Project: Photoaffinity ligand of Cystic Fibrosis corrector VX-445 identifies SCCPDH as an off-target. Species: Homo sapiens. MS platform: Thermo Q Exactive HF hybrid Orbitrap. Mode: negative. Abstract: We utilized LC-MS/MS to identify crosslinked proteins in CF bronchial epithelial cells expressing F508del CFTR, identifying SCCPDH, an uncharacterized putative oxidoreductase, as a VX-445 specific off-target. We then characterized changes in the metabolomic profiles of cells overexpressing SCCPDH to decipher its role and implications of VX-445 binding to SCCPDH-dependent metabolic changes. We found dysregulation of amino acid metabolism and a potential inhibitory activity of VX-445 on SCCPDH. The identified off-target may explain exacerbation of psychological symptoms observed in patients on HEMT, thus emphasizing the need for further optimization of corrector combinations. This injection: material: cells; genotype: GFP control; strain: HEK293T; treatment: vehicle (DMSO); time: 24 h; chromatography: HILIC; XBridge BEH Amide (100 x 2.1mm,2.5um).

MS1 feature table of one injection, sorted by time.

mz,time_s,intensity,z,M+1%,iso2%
351.101,415,4.7e4,-,-,-
188.020,415,2.8e4,-,-,-
199.037,415,3.6e4,-,-,-
436.165,415,4.5e4,1,15,-
545.253,416,3.9e4,-,-,-
284.117,416,2.9e4,-,-,-
91.030,416,2.2e4,-,-,-
785.412,418,4.1e4,1,31,-
108.012,418,2.4e5,1,5,-
261.132,418,1.5e5,-,-,-
654.341,418,6.2e4,-,-,-
261.064,418,3.7e4,-,-,-
676.323,418,3.0e4,-,-,-
133.013,418,1.6e5,-,-,-
392.201,418,7.1e4,-,-,-
131.058,418,3.6e4,-,-,-
112.051,419,1.4e5,-,-,-
523.271,420,3.5e4,-,-,-
136.862,420,3.2e4,-,-,-
391.001,420,2.5e4,-,-,-
226.083,420,7.9e4,1,12,-
373.010,420,3.1e4,-,-,-
274.974,420,2.9e4,-,-,-
105.019,420,5.5e4,-,-,-
124.007,420,4.7e4,-,-,-
635.264,421,4.3e4,-,-,-
289.068,421,2.4e4,-,-,-
152.996,421,3.3e4,-,-,-
766.334,421,2.3e4,-,-,-
526.176,421,3.0e4,-,-,-
242.055,422,6.6e4,-,-,-
138.970,422,2.4e4,-,-,-
264.037,422,9.0e4,-,-,-
373.124,422,4.4e4,-,-,-
134.864,422,1.0e5,-,-,-
485.117,422,5.4e4,-,-,-
185.006,422,4.9e4,-,-,-
259.001,422,3.9e4,-,-,-
317.007,422,3.7e4,-,-,-
390.143,422,2.4e4,-,-,-
147.029,422,2.3e4,-,-,-
132.867,422,1.8e5,-,-,-
92.996,422,9.4e4,-,-,-
134.865,422,6.2e4,-,-,-
235.003,422,5.8e4,-,-,-
136.862,422,4.8e4,-,-,-
115.003,422,4.6e4,-,-,-
187.941,423,1.5e5,-,-,-
191.019,423,7.5e4,-,-,-
232.932,423,5.9e4,-,-,-
188.981,423,4.5e4,-,-,-
341.004,423,3.5e4,-,-,-
176.998,423,3.4e4,-,-,-
638.170,423,2.6e4,-,-,-
611.224,423,2.5e4,-,-,-
399.010,423,2.5e4,-,-,-
267.010,423,5.3e4,-,-,-
285.000,423,4.5e4,-,-,-
229.937,423,2.7e4,-,-,-
224.978,423,2.5e4,-,-,-
287.052,424,1.3e5,1,11,-
597.110,424,5.2e4,-,-,-
360.072,424,5.0e4,1,23,-
381.019,424,2.9e4,-,-,-
376.029,424,2.6e4,-,-,-
431.016,424,2.4e4,-,-,-
331.022,424,2.3e4,-,-,-
472.064,424,3.5e4,-,-,-
193.907,424,3.0e4,-,-,-
390.870,424,2.8e4,-,-,-
466.040,424,2.7e4,-,-,-
173.980,424,2.6e4,-,-,-
202.997,424,9.3e4,-,-,-
371.066,424,8.5e4,1,12,-
302.052,424,7.5e4,1,11,-
251.913,424,7.5e4,-,-,-
291.007,424,3.9e4,-,-,-
217.013,424,3.6e4,-,-,-
299.016,424,3.3e4,-,-,-
497.173,424,2.8e4,-,-,-
128.035,424,2.4e4,-,-,-
138.984,424,8.0e4,-,-,-
367.004,424,2.6e4,-,-,-
278.993,424,2.5e4,-,-,-
190.951,425,8.5e4,-,-,-
252.994,425,3.9e4,-,-,-
384.994,425,2.2e4,-,-,-
334.971,425,9.0e4,-,-,-
220.988,425,4.7e4,-,-,-
208.962,425,3.2e4,-,-,-
334.998,425,2.7e4,-,-,-
356.952,425,1.1e5,-,-,-
305.079,425,2.3e4,-,-,-
500.883,425,2.3e4,-,-,-
413.026,425,2.2e4,-,-,-
210.910,425,5.1e4,-,-,-
512.909,425,2.3e4,-,-,-
244.960,426,2.1e5,-,-,-
468.945,426,6.3e4,-,-,-
483.059,426,3.5e4,-,-,-
490.927,426,4.2e4,-,-,-
212.933,426,2.6e4,-,-,-
342.937,426,2.4e4,-,-,-
378.934,426,6.2e4,-,-,-
217.119,427,2.5e4,-,-,-
178.972,427,8.5e4,-,-,-
312.947,428,3.4e4,-,-,-
230.944,428,2.7e4,-,-,-
485.202,429,3.1e4,-,-,-
268.942,430,2.2e4,-,-,-
373.209,431,1.8e5,1,18,-
434.214,431,3.0e4,-,-,-
409.186,432,2.8e4,-,-,-
127.051,433,6.9e4,-,-,-
91.030,433,2.4e4,-,-,-
135.029,436,1.0e5,-,-,-
374.094,436,6.3e4,1,13,-
192.033,436,5.3e4,-,-,-
347.075,436,4.1e4,-,-,-
252.025,437,8.2e4,-,-,-
146.965,437,6.8e4,-,-,-
231.098,437,1.3e5,1,11,-
430.157,437,1.0e5,1,20,-
203.028,438,2.0e5,-,-,-
230.043,438,4.3e4,-,-,-
308.998,438,3.1e4,-,-,-
434.214,438,2.3e4,-,-,-
116.928,438,1.5e5,-,-,-
215.103,438,5.6e4,-,-,-
410.087,438,4.8e4,-,-,-
256.985,438,3.7e4,-,-,-
241.010,438,3.4e4,-,-,-
319.002,438,3.0e4,-,-,-
332.032,439,4.1e4,-,-,-
412.087,439,3.0e4,-,-,-
207.947,439,2.5e4,-,-,-
291.029,439,2.3e4,-,-,-
110.984,439,1.9e5,-,-,-
378.037,439,1.1e5,1,15,-
72.009,439,7.1e4,-,-,-
159.077,439,4.1e4,-,-,-
323.013,439,3.4e4,-,-,-
468.199,439,2.6e4,-,-,-
431.016,439,2.6e4,-,-,-
286.026,439,2.5e4,-,-,-
138.019,439,2.3e4,-,-,-
136.964,439,2.2e4,-,-,-
132.867,439,1.3e5,-,-,-
176.009,439,8.1e4,-,-,-
237.109,439,8.0e4,1,12,-
245.095,439,5.8e4,-,-,-
119.047,439,4.6e4,-,-,-
216.028,439,4.4e4,-,-,-
144.991,439,4.3e4,-,-,-
170.987,439,4.2e4,-,-,-
327.005,439,3.7e4,-,-,-
355.020,439,3.3e4,-,-,-
275.065,439,2.6e4,-,-,-
409.079,439,2.6e4,-,-,-
127.000,439,2.5e4,-,-,-
334.998,439,2.5e4,-,-,-
415.021,439,2.4e4,-,-,-
96.970,439,1.5e5,-,-,-
290.021,439,9.0e4,-,-,-
400.131,439,6.1e4,-,-,-
130.992,439,3.9e4,-,-,-
105.019,439,3.1e4,-,-,-
226.995,439,3.1e4,-,-,-
217.013,439,2.8e4,-,-,-
367.004,439,2.6e4,-,-,-
304.985,439,2.5e4,-,-,-
423.008,439,2.5e4,-,-,-
110.984,440,1.6e5,-,-,-
259.979,440,4.9e4,-,-,-
468.119,440,3.7e4,-,-,-
273.017,440,3.4e4,-,-,-
178.006,440,2.7e4,-,-,-
337.034,440,2.6e4,-,-,-
333.018,440,2.3e4,-,-,-
478.074,440,2.3e4,-,-,-
154.992,440,2.3e4,-,-,-
186.038,440,1.5e5,-,-,-
327.079,440,9.1e4,-,-,-
437.023,440,2.4e4,-,-,-
192.989,440,2.3e4,-,-,-
147.029,440,2.3e4,-,-,-
173.093,440,1.9e5,1,9,-
128.996,440,2.4e4,-,-,-
304.079,440,7.9e4,1,15,-
120.054,440,7.8e4,-,-,-
238.010,440,7.7e4,-,-,-
433.012,440,2.7e4,-,-,-
305.023,440,2.2e4,-,-,-
177.033,441,5.5e4,-,-,-
299.016,441,2.6e4,-,-,-
379.050,441,2.5e4,-,-,-
399.010,441,2.2e4,-,-,-
904.970,441,2.2e4,-,-,-
903.466,441,6.9e4,-,-,-
387.026,441,2.3e4,-,-,-
96.970,441,1.3e5,-,-,-
149.045,441,2.7e4,-,-,-
383.015,441,2.4e4,-,-,-
401.005,441,2.2e4,-,-,-
505.067,442,2.3e4,-,-,-
153.000,442,2.4e4,-,-,-
904.469,442,3.5e4,-,-,-
209.004,442,3.3e4,-,-,-
358.136,442,1.6e5,1,13,-
351.009,443,3.0e4,-,-,-
302.073,443,9.4e4,1,9,-
903.968,443,6.7e4,-,-,-
239.077,443,4.6e4,-,-,-
203.103,443,3.5e4,-,-,-
275.054,444,2.1e5,1,10,29
186.038,444,1.6e5,1,7,-
390.870,444,2.8e4,-,-,-
229.937,444,2.5e4,-,-,-
116.928,444,1.3e5,-,-,-
136.862,444,3.6e4,-,-,-
180.989,444,2.2e4,-,-,-
186.038,445,1.6e5,-,-,-
96.970,445,1.4e5,-,-,-
217.975,445,2.2e4,-,-,-
232.932,445,5.7e4,1,20,-
254.026,445,2.2e4,-,-,-
243.099,445,1.3e5,1,13,-
187.941,445,1.2e5,-,-,-
115.003,445,7.6e4,-,-,-
260.958,445,6.4e4,-,-,-
112.040,446,6.6e4,-,-,-
185.006,446,5.2e4,-,-,-
267.010,446,4.0e4,-,-,-
216.087,446,3.4e4,-,-,-
252.994,446,3.1e4,-,-,-
190.017,446,7.1e4,-,-,-
188.981,446,3.7e4,-,-,-
220.988,446,3.3e4,-,-,-
202.997,446,1.0e5,-,-,-
128.996,446,2.2e4,-,-,-
138.984,447,1.6e5,-,-,-
191.019,447,7.3e4,-,-,-
235.003,447,4.6e4,-,-,-
410.032,447,7.1e4,-,-,-
219.955,447,3.3e4,-,-,-
285.001,447,3.2e4,-,-,-
240.051,447,1.2e5,1,11,-
364.026,447,4.9e4,-,-,-
347.075,447,3.2e4,-,-,-
321.049,448,8.7e4,-,-,-
349.013,448,3.4e4,-,-,-
414.985,448,2.3e4,-,-,-
110.024,448,6.2e4,-,-,-
317.007,448,3.2e4,-,-,-
374.094,448,2.9e4,-,-,-
357.104,449,2.4e4,-,-,-
343.048,449,4.7e4,-,-,-
106.041,449,3.7e4,-,-,-
663.115,450,4.8e4,-,-,-
440.021,450,3.2e4,-,-,-
641.133,450,2.7e4,-,-,-
462.003,450,2.9e4,-,-,-
432.014,450,2.4e4,-,-,-
138.984,451,8.9e4,-,-,-
194.012,452,3.0e4,-,-,-
290.088,452,4.5e4,-,-,-
211.001,455,3.2e4,-,-,-
229.083,457,2.9e4,-,-,-
162.838,459,2.3e4,-,-,-
160.841,460,2.2e4,-,-,-
146.965,460,4.9e4,-,-,-
341.109,462,3.1e4,1,15,-
387.115,463,1.3e5,1,14,-
377.086,463,4.7e4,1,18,34
404.105,464,5.1e4,1,14,-
213.049,464,1.1e5,1,7,-
230.039,464,3.0e4,-,-,-
265.021,464,3.2e4,-,-,-
313.113,464,9.7e4,1,13,-
487.178,464,5.8e4,1,21,-
164.038,464,3.2e4,-,-,-
109.040,465,4.2e4,-,-,-
291.131,465,2.8e4,-,-,-
331.995,465,3.0e4,-,-,-
127.050,465,2.3e5,-,-,-
168.990,465,1.1e5,-,-,-
336.079,465,4.5e4,-,-,-
115.003,465,4.1e4,-,-,-
231.023,465,2.9e4,-,-,-
138.984,466,1.8e5,-,-,-
314.097,466,1.1e5,1,14,-
346.034,466,3.3e4,-,-,-
488.162,466,8.5e4,1,19,-
252.994,467,2.8e4,-,-,-
359.045,467,5.5e4,-,-,-
371.000,467,2.5e4,-,-,-
353.037,467,2.3e4,-,-,-
78.959,468,1.4e5,-,-,-
129.019,468,4.0e4,-,-,-
511.079,468,2.3e4,-,-,-
168.027,468,7.0e4,-,-,-
191.019,468,1.8e5,1,11,-
266.005,468,1.2e5,-,-,-
170.990,468,1.1e5,-,-,-
244.023,468,7.2e4,-,-,-
317.007,468,3.6e4,-,-,-
420.199,469,5.3e4,-,-,-
346.010,469,5.2e4,-,-,-
452.171,469,4.6e4,-,-,-
506.098,469,4.2e4,1,26,-
367.003,469,3.0e4,-,-,-
390.870,469,2.2e4,-,-,-
293.099,469,1.1e5,-,-,-
347.018,469,1.0e5,1,13,-
202.997,469,6.1e4,-,-,-
338.026,469,5.4e4,-,-,-
287.987,469,2.9e4,-,-,-
353.028,469,2.3e4,-,-,-
183.970,469,4.7e4,-,-,-
187.941,469,4.6e4,-,-,-
220.987,469,3.5e4,-,-,-
299.016,469,2.4e4,-,-,-
515.046,469,2.3e4,-,-,-
516.053,469,2.3e4,-,-,-
94.995,469,5.5e4,-,-,-
285.000,469,3.3e4,-,-,-
538.036,469,3.2e4,-,-,-
331.055,469,2.4e4,-,-,-
217.013,469,2.2e4,-,-,-
369.000,470,6.5e4,-,-,-
331.046,470,4.9e4,-,-,-
334.997,470,2.5e4,-,-,-
78.959,470,1.4e5,-,-,-
484.116,470,5.3e4,1,19,-
349.019,470,5.0e4,-,-,-
100.933,470,3.9e4,-,-,-
240.051,470,2.2e4,-,-,-
235.003,470,4.2e4,-,-,-
115.003,470,3.8e4,-,-,-
74.025,470,3.3e4,-,-,-
188.981,470,3.2e4,-,-,-
267.010,470,2.8e4,-,-,-
148.052,470,2.7e4,-,-,-
507.060,470,2.5e4,-,-,-
316.044,470,6.2e4,1,16,-
146.051,470,4.7e4,-,-,-
185.006,470,4.2e4,-,-,-
171.006,470,2.8e4,-,-,-
202.997,471,4.7e4,-,-,-
435.040,471,4.1e4,-,-,-
101.024,471,2.8e4,-,-,-
111.008,471,2.3e4,-,-,-
245.971,471,7.3e4,-,-,-
153.000,471,4.1e4,-,-,-
343.995,471,3.3e4,-,-,-
286.974,471,1.1e5,-,-,-
78.959,472,1.2e5,-,-,-
214.033,472,4.3e4,-,-,-
414.078,472,7.2e4,-,-,-
349.013,472,2.3e4,-,-,-
228.996,472,2.3e4,-,-,-
436.060,473,2.9e4,-,-,-
491.094,473,2.5e4,-,-,-
415.041,473,3.1e4,-,-,-
231.023,474,3.6e4,-,-,-
437.023,474,2.5e4,-,-,-
243.027,474,2.2e4,-,-,-
236.015,475,2.8e4,-,-,-
136.862,475,2.4e4,-,-,-
403.149,476,4.2e4,1,19,-
963.487,476,2.3e4,2,98,-
132.867,476,8.8e4,-,-,-
106.041,477,4.6e4,-,-,-
217.083,477,4.1e4,-,-,-
113.035,477,4.1e4,-,-,-
388.149,477,2.2e4,-,-,-
199.033,478,3.1e4,-,-,-
354.073,478,2.8e4,-,-,-
370.088,478,4.5e4,-,-,-
559.204,478,2.2e4,1,25,-
91.030,480,2.3e4,-,-,-
195.008,480,6.2e4,-,-,-
190.928,483,5.6e4,-,-,-
174.088,486,9.4e4,1,7,-
383.115,486,7.4e4,1,16,-
91.030,486,2.5e4,-,-,-
131.082,487,1.2e5,1,5,-
146.965,487,5.6e4,-,-,-
132.867,489,1.2e5,-,-,-
134.865,489,3.8e4,-,-,-
136.862,489,3.1e4,-,-,-
203.067,490,3.0e4,-,-,-
134.864,490,6.4e4,-,-,-
238.994,491,5.7e4,-,-,-
282.036,491,3.6e4,-,-,-
365.002,491,3.5e4,-,-,-
408.044,491,2.8e4,-,-,-
343.020,491,1.5e5,1,7,-
386.062,491,7.4e4,1,10,-
270.932,492,2.8e4,-,-,-
